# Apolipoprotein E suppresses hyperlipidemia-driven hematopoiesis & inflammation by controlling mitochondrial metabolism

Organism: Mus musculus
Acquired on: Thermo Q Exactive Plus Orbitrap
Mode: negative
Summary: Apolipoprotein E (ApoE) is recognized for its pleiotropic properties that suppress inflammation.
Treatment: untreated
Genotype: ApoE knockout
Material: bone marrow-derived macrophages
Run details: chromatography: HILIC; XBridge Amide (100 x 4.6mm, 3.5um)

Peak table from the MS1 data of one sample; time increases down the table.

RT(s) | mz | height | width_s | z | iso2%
580 | 304.9581 | 1.6e5 | 18 | - | -
582 | 238.9941 | 1.0e6 | 52 | - | -
582 | 387.0058 | 7.6e5 | 28 | - | -
582 | 813.0210 | 4.7e5 | 42 | - | -
582 | 387.2357 | 3.3e5 | 52 | - | -
582 | 322.0007 | 3.2e5 | 42 | - | -
582 | 386.7489 | 2.0e5 | 54 | - | -
583 | 140.8446 | 8.1e5 | 8 | - | -
583 | 108.0125 | 6.9e5 | 11 | - | -
583 | 354.0221 | 6.8e5 | 11 | - | -
583 | 436.0255 | 4.6e5 | 13 | - | -
583 | 223.1107 | 4.4e5 | 49 | - | -
583 | 305.1694 | 4.3e5 | 37 | - | -
583 | 518.0278 | 3.2e5 | 11 | - | -
583 | 527.9914 | 2.5e5 | 72 | - | -
583 | 197.0488 | 1.8e5 | 8 | - | -
583 | 140.6108 | 1.7e5 | 23 | - | -
585 | 272.0187 | 6.1e5 | 10 | - | -
585 | 141.0049 | 5.6e5 | 44 | - | -
585 | 386.9931 | 4.7e5 | 121 | - | -
585 | 600.0316 | 2.5e5 | 10 | - | -
585 | 770.5605 | 2.0e5 | 10 | - | -
586 | 744.0691 | 8.3e5 | 13 | - | -
586 | 218.0106 | 4.6e5 | 7 | - | -
586 | 140.2404 | 4.2e5 | 24 | - | -
586 | 141.7998 | 3.9e5 | 29 | - | -
586 | 682.0360 | 1.5e5 | 10 | - | -
588 | 141.3647 | 1.1e6 | 18 | - | -
588 | 141.0025 | 6.2e5 | 44 | - | -
588 | 368.0640 | 5.2e5 | 10 | - | -
588 | 308.0422 | 5.0e5 | 13 | - | -
588 | 82.0034 | 4.8e5 | 39 | - | -
588 | 376.0717 | 4.7e5 | 13 | - | -
588 | 294.0685 | 4.2e5 | 15 | - | -
588 | 826.0725 | 4.0e5 | 11 | - | -
588 | 732.0201 | 3.2e5 | 34 | - | -
588 | 390.0458 | 1.9e5 | 7 | - | -
588 | 450.0677 | 1.9e5 | 7 | - | -
588 | 388.6017 | 1.8e5 | 10 | - | -
588 | 381.0094 | 1.6e5 | 20 | - | -
